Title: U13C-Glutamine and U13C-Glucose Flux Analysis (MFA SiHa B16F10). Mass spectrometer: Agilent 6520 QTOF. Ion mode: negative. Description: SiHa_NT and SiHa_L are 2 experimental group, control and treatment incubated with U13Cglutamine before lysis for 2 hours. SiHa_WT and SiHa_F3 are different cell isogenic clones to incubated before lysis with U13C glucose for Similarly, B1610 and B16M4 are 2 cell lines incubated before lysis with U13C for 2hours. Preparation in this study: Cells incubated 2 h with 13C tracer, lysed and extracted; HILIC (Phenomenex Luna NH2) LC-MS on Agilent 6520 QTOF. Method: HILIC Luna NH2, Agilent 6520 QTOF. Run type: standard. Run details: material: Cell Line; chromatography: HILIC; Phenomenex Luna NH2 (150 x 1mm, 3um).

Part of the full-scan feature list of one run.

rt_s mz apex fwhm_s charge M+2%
1204 332.020 3.8e3 22 - -
1206 776.109 6.3e3 22 1 13
1207 387.554 2.0e4 23 - -
1208 388.552 3.8e3 20 - -
1208 253.025 3.7e3 37 - -
1213 357.000 2.9e3 49 - -
1213 383.054 2.6e3 34 - -
1214 519.997 3.4e3 20 - -
1215 264.012 3.8e3 105 - -
1216 442.021 1.8e4 20 1 -
1218 285.101 2.7e3 34 - -
1219 766.102 3.1e3 28 1 14
1220 745.088 2.7e3 23 - -
1222 382.554 7.2e3 31 - -
1222 195.038 3.4e3 92 - -
1223 371.543 2.4e4 23 2 -
1223 371.873 3.4e3 91 - -
1224 744.085 8.9e3 23 - -
1224 416.877 2.4e3 83 - -
1227 312.901 3.8e3 84 - -
1227 413.864 3.2e3 25 - -
1228 174.063 3.0e3 252 - -
1237 312.905 3.6e3 25 - -
1237 257.930 2.4e3 21 - -
1239 197.000 2.5e3 77 - -
1246 413.861 3.1e3 7 - -
1247 253.026 3.6e3 47 - -
1252 184.993 2.4e3 8 - -
1256 371.872 3.3e3 35 - -
1259 285.053 3.3e3 19 - -
1259 275.110 2.5e3 12 - -
1260 294.893 6.4e3 124 - -
1261 406.546 3.2e3 22 - -
1261 195.038 3.1e3 20 - -
1263 413.857 2.8e3 8 - -
1266 293.895 7.4e3 148 - -
1268 577.820 2.6e3 10 - -
1270 257.929 2.8e3 35 - -
1272 176.050 4.3e3 144 - -
1272 413.878 2.9e3 11 - -
1272 264.013 2.8e3 21 - -
1272 413.828 2.6e3 11 - -
1275 233.928 5.1e3 88 - -
1277 274.885 6.7e3 119 - -
1277 275.110 2.5e3 134 - -
1281 372.869 3.4e3 212 - -
1281 195.038 3.0e3 89 - -
1286 264.011 3.1e3 53 - -
1287 285.052 3.5e3 53 - -
1291 312.989 3.0e3 10 - -
1292 353.862 3.1e3 166 - -
1293 257.931 2.4e3 8 - -
1295 413.864 3.5e3 34 - -
1297 194.934 2.4e3 20 - -
1297 186.978 2.4e3 44 - -
1298 311.906 3.6e3 200 - -
1300 265.007 2.5e3 115 - -
1303 339.898 2.5e3 11 - -
1305 285.100 2.4e3 80 - -
1306 195.039 2.7e3 10 - -
1309 565.956 4.6e3 19 1 11
1309 527.973 4.2e3 23 1 -
1309 257.929 2.9e3 43 - -
1310 426.025 1.8e4 21 1 -
1311 505.991 4.6e4 20 1 4
1312 174.959 1.0e4 43 - -
1312 547.947 5.0e3 20 - -
1318 173.962 1.1e4 201 - -
1319 155.951 6.8e3 189 - -
1319 356.998 3.5e3 272 - -
1319 208.075 2.5e3 79 - -
1320 253.024 3.4e3 37 - -
1325 253.027 3.1e3 6 - -
1326 194.940 2.6e3 5 - -
1332 353.861 2.9e3 46 - -
1332 434.975 2.6e3 387 1 -
1334 413.863 3.5e3 16 - -
1335 285.101 2.4e3 16 - -
1340 194.938 2.6e3 16 - -
1342 233.928 5.4e3 22 - -
1348 596.821 2.6e3 47 - -
1350 257.931 3.0e3 7 - -
1356 186.977 2.6e3 93 - -
1360 234.924 5.9e3 112 - -
1361 500.842 7.1e3 316 - -
1362 522.986 5.1e3 21 - -
1364 581.952 5.2e3 20 - -
1364 543.966 2.7e3 22 - -
1365 521.986 3.2e4 21 - -
1366 442.020 1.4e4 21 - -
1366 274.884 7.0e3 90 - -
1366 563.941 2.6e3 19 - -
1366 700.801 2.4e3 296 1 -
1369 622.826 2.6e3 292 - -
1371 440.876 1.1e4 323 - -
1371 580.817 3.8e3 317 1 -
1380 372.868 3.3e3 6 - -
1380 413.860 3.1e3 8 - -
1388 253.024 3.6e3 68 - -
1389 439.880 5.2e3 323 - -
1391 477.843 3.1e3 180 - -
1394 380.909 3.9e3 217 - -
1395 413.864 3.5e3 21 - -
1395 639.785 2.4e3 317 - -
1398 253.022 3.2e3 11 1 -
1401 517.855 6.3e3 320 - -
1403 442.874 2.8e3 295 - -
1406 518.852 1.3e4 328 - -
1407 176.049 4.3e3 151 - -
1408 195.038 2.4e3 83 - -
1410 234.924 6.8e3 85 - -
1410 214.918 2.8e3 46 - -
1417 186.978 2.4e3 62 - -
1419 318.892 5.2e3 198 - -
1419 760.769 2.7e3 290 - -
1425 682.792 3.1e3 295 - -
1428 520.851 4.1e3 315 - -
1428 477.846 2.9e3 5 - -
1428 208.075 2.6e3 112 - -
1430 579.819 5.2e3 327 - -
1430 441.876 3.8e3 329 - -
1431 264.011 2.9e3 162 - -
1432 413.865 3.8e3 19 - -
1432 390.967 2.4e3 47 - -
1436 259.924 2.9e3 121 - -
1439 285.099 2.5e3 49 - -
1442 331.001 2.5e3 193 - -
1448 638.785 4.3e3 326 - -
1448 285.048 2.9e3 10 - -
1454 501.842 3.0e3 306 - -
1456 259.926 3.1e3 5 - -
1459 234.922 7.4e3 6 1 -
1459 318.891 5.1e3 36 1 -
1460 519.852 5.6e3 307 - -
1468 259.926 3.3e3 11 - -
1477 312.901 5.7e3 241 - -
1479 339.900 3.2e3 353 - -
1482 413.828 3.7e3 13 - -
1483 186.977 3.7e3 129 - -
1484 176.049 4.7e3 112 - -
1484 354.860 3.6e3 137 - -
1485 416.877 4.1e3 356 1 -
1485 194.941 2.5e3 40 - -
1486 499.846 3.3e3 312 - -
1486 285.100 2.6e3 48 - -
1489 336.902 8.7e4 394 - -
1489 318.892 5.7e3 142 - -
1489 596.820 3.2e3 152 - -
1490 578.819 1.1e4 332 - -
1491 577.822 5.1e3 331 - -
1492 214.918 3.6e3 152 - -
1493 258.925 1.5e4 355 - -
1493 475.845 1.5e4 397 - -
1494 337.902 2.1e4 401 - -
1495 656.795 4.8e3 326 - -
1495 253.024 4.5e3 125 1 15
1495 196.908 2.6e3 53 - -
1496 207.073 1.4e4 426 - -
1496 259.924 3.0e3 71 - -
1496 399.866 3.0e3 360 - -
1497 457.835 5.3e3 369 - -
1497 415.878 4.7e3 395 - -
1497 455.838 3.7e3 357 - -
1497 174.062 2.5e3 70 - -
1506 137.940 2.8e3 316 - -
1507 196.998 2.5e3 101 - -
1511 264.010 2.7e3 7 - -
1512 413.878 3.9e3 17 - -
1519 173.961 1.7e4 219 - -
1519 138.939 2.4e3 182 - -
1520 396.869 5.4e4 405 - -
1520 395.872 1.3e4 402 - -
1520 476.844 1.2e4 390 - -
1520 156.949 8.1e3 244 1 -
1520 596.816 3.3e3 103 1 -
1520 196.908 2.5e3 57 - -
1521 172.962 1.5e5 440 - -
1521 474.846 4.1e4 400 - -
1521 456.835 1.4e4 392 - -
1521 257.928 3.8e3 244 - -
1521 380.909 3.4e3 98 - -
1521 193.057 2.3e3 40 - -
1522 136.940 2.2e4 289 - -
1522 335.906 2.1e4 396 - -
1522 352.862 1.5e4 354 - -
1522 535.812 7.0e3 384 - -
1522 413.828 3.8e3 17 - -
1522 657.795 2.7e3 332 - -
1523 264.011 2.8e3 20 - -
1524 338.900 1.5e4 385 - -
1524 174.959 1.4e4 335 - -
1524 390.968 3.4e3 186 - -
1524 208.074 2.5e3 77 - -
1525 397.869 1.7e4 402 - -
1525 477.843 3.5e3 178 - -
1531 253.028 3.5e3 7 - -
1533 354.860 3.9e3 36 - -
1534 194.943 2.4e3 10 - -
1550 612.789 3.0e3 200 - -
1551 173.961 1.5e4 35 - -
1551 259.924 2.7e3 29 - -
1555 285.103 2.6e3 9 - -
1555 264.012 2.5e3 16 - -
1557 253.025 4.0e3 42 - -
1563 413.828 3.9e3 12 - -
1568 413.877 3.8e3 12 - -
1571 186.979 2.6e3 17 - -
1572 413.859 3.7e3 13 - -
1574 173.963 1.4e4 4 - -
1574 257.930 3.7e3 42 - -
1582 285.100 2.5e3 55 - -
1583 331.001 3.0e3 136 1 24
1584 263.010 1.6e4 36 - -
1584 234.925 7.7e3 146 1 -
1584 533.815 4.1e3 386 - -
1584 431.838 2.9e3 196 - -
1584 186.978 2.8e3 36 - -
1585 414.878 1.5e4 400 - -
1585 473.849 9.9e3 393 - -
1585 253.027 4.1e3 12 - -
1586 398.867 1.2e4 406 - -
1586 156.950 7.6e3 92 1 -
1586 458.833 4.5e3 353 - -
1589 536.810 5.7e3 393 - -
1590 258.926 1.3e4 43 1 -
1592 594.779 4.5e3 248 - -
1592 275.110 2.7e3 197 - -
1593 356.998 2.9e3 119 - -
1593 553.821 2.8e3 239 - -
1594 534.812 1.7e4 394 - -
1596 285.051 4.5e3 319 1 14
1597 552.821 5.9e3 360 - -
1600 412.828 1.2e4 401 - -
1600 312.902 5.8e3 141 1 -
1602 274.885 1.1e4 254 - -
1604 430.839 8.7e3 216 - -
1604 371.872 6.4e3 176 - -
1604 345.017 3.7e3 173 - -
1604 208.076 2.9e3 53 - -
1605 292.895 6.5e4 265 - -
1605 310.906 2.7e4 253 1 -
1605 372.870 5.1e3 230 1 -
1605 353.861 4.9e3 231 - -
1605 354.861 4.4e3 83 - -
1605 413.830 3.6e3 22 - -
1606 232.929 5.1e4 390 - -
1606 173.962 1.7e4 97 - -
1606 293.895 1.4e4 265 - -
1606 312.990 5.0e3 381 - -
1606 214.918 3.9e3 49 - -
1607 352.863 1.8e4 56 - -
1607 294.893 1.1e4 251 - -
1607 214.921 3.8e3 9 - -
1608 370.872 2.3e4 203 - -
1608 490.805 5.9e3 169 1 38
1608 331.002 2.9e3 28 - -
1608 432.836 2.8e3 203 - -
1608 550.772 2.8e3 98 - -
1610 154.951 9.2e4 449 - -
1610 233.928 8.7e3 261 - -
1611 136.941 2.3e4 104 - -
1611 253.026 4.4e3 39 - -
1611 196.908 2.8e3 57 - -
1611 402.196 2.4e3 14 - -
1613 155.951 1.1e4 331 - -
1617 432.265 3.4e3 22 - -
1617 186.978 2.6e3 15 - -
1624 330.997 3.2e3 73 - -
1626 248.979 7.6e3 19 - -
1626 607.384 3.0e3 55 - -
1626 643.368 2.4e3 25 - -
1626 459.309 2.4e3 49 - -
1627 349.030 4.4e3 19 - -
1627 519.331 2.6e3 43 - -
1627 408.995 2.4e3 19 - -
1628 235.187 9.4e3 18 - -
1628 193.061 3.0e3 60 - -
1628 236.182 2.5e3 16 - -
1629 461.291 3.0e3 75 - -
1630 271.106 1.0e5 18 1 6
1630 699.390 3.1e3 43 - -
1630 473.292 2.6e3 104 - -
1630 195.035 2.4e3 24 - -
1631 59.019 5.9e4 18 1 -
1631 289.063 4.4e4 19 1 11
1631 93.040 3.6e4 18 1 -
1631 427.007 2.8e3 19 - -
1632 211.085 7.0e4 18 1 6
1632 349.079 4.6e3 21 - -
1633 416.273 4.6e3 67 - -
1634 475.305 3.5e3 46 - -
1635 447.276 2.4e3 54 - -
1636 291.063 3.8e3 4 - -
1637 432.266 3.8e3 98 - -
1638 295.164 4.6e3 20 - -
1638 439.120 3.4e3 23 1 -
1639 265.153 5.5e4 20 1 6
1641 255.238 6.9e3 22 1 -
1641 287.102 3.6e3 21 - -
1644 285.103 3.3e4 20 1 -
1644 346.128 2.5e3 18 - -
1645 345.120 8.4e3 22 - -
1645 174.064 4.2e3 115 - -
1645 192.074 3.0e3 66 - -
1650 197.000 2.4e3 54 - -
1651 284.272 2.9e3 23 - -
1653 233.928 4.5e3 75 - -
1653 195.038 2.8e3 22 - -
1653 196.997 2.6e3 103 - -
1653 334.150 2.4e3 53 - -
1654 283.269 1.5e4 21 - -
1654 361.193 2.6e3 148 - -
1660 359.123 6.0e3 22 - -
1663 543.103 1.1e4 28 1 -
1663 408.162 5.1e3 26 - -
1664 467.171 5.6e3 23 - -
1664 177.043 3.2e3 38 - -
1665 405.160 1.8e5 23 1 12
1666 441.136 2.7e4 20 1 44
1666 173.961 8.2e3 7 - -
1666 545.103 3.0e3 28 - -
1666 409.237 2.5e3 6 - -
1667 465.174 3.9e4 25 1 -
1667 451.166 3.9e3 19 - -
1674 194.912 5.8e3 33 - -
1675 176.050 6.8e3 103 - -
1675 475.305 2.4e3 10 - -
1677 275.111 3.6e3 105 - -
1679 271.103 6.9e3 42 - -
1679 194.909 5.9e3 6 - -
1680 332.273 5.1e3 17 - -
1684 370.873 5.3e3 6 - -
1688 211.081 4.0e3 32 - -
1690 479.178 8.6e3 30 1 23
1691 352.860 3.9e3 76 - -
1691 436.972 3.7e3 195 - -
1692 330.995 2.6e3 130 - -
1695 234.927 2.6e3 14 - -
1696 318.153 2.7e3 163 - -
1697 155.948 4.3e3 6 - -
1697 174.061 3.7e3 121 - -
1699 208.936 3.0e3 14 - -
1701 585.343 7.2e3 19 - -
1703 583.328 2.4e3 24 1 -
1704 586.347 3.0e3 20 - -
1712 333.271 3.6e3 48 1 -
1714 393.293 4.3e3 45 - -
1716 367.360 4.3e3 29 - -
1718 409.247 9.3e3 55 1 -
1720 331.270 4.6e4 50 1 -
1720 211.079 3.7e3 12 - -
1721 391.291 4.9e4 49 1 -
1721 636.215 3.7e3 21 - -
1722 367.246 4.5e3 41 - -
1722 453.396 2.7e3 27 1 -
1723 599.234 2.3e4 39 - -
1723 601.236 5.5e3 41 1 14
1725 637.210 4.2e3 40 - -
1728 635.210 7.7e3 34 1 -
1729 600.236 1.2e4 41 - -
1729 285.049 4.8e3 262 - -
1730 659.200 4.2e3 79 1 28
1730 286.914 3.7e3 202 - -
1732 263.008 2.0e4 218 - -
1732 414.876 3.1e3 137 - -
1734 177.042 3.7e3 229 - -
1734 255.234 3.1e3 256 1 -
1736 194.909 6.4e3 293 - -
1736 395.870 2.9e3 187 - -
1736 234.923 2.4e3 22 - -
1737 195.036 3.7e3 140 - -
1737 476.842 2.6e3 228 1 -
1738 258.923 4.7e3 185 - -
1738 381.375 3.0e3 30 - -
1739 192.072 2.7e3 188 - -
1740 247.044 4.1e3 75 1 -
1740 264.010 3.8e3 139 - -
1750 334.146 2.4e3 284 - -
1751 475.844 3.1e3 252 - -
1761 318.150 2.5e3 218 - -
1770 409.242 2.4e3 84 - -
1775 389.311 3.2e4 66 - -
1777 329.290 1.1e4 68 - -
1781 390.313 9.2e3 64 - -
1782 330.293 3.0e3 56 - -
1784 409.245 2.5e3 18 - -
1809 793.310 3.6e3 64 - -
1817 794.312 2.5e3 67 - -
1820 174.060 2.6e3 24 - -
1821 436.974 2.7e3 7 - -
1833 195.036 2.3e3 49 - -
1851 337.897 3.3e3 7 - -
1896 249.039 2.8e3 78 - -
1918 177.045 3.3e3 14 - -
1933 291.101 2.6e3 78 - -
1935 177.041 2.9e3 19 - -
1984 249.038 2.7e3 69 - -
2017 325.030 2.8e3 224 - -
2022 249.037 2.6e3 11 - -
2066 325.031 2.7e3 36 - -
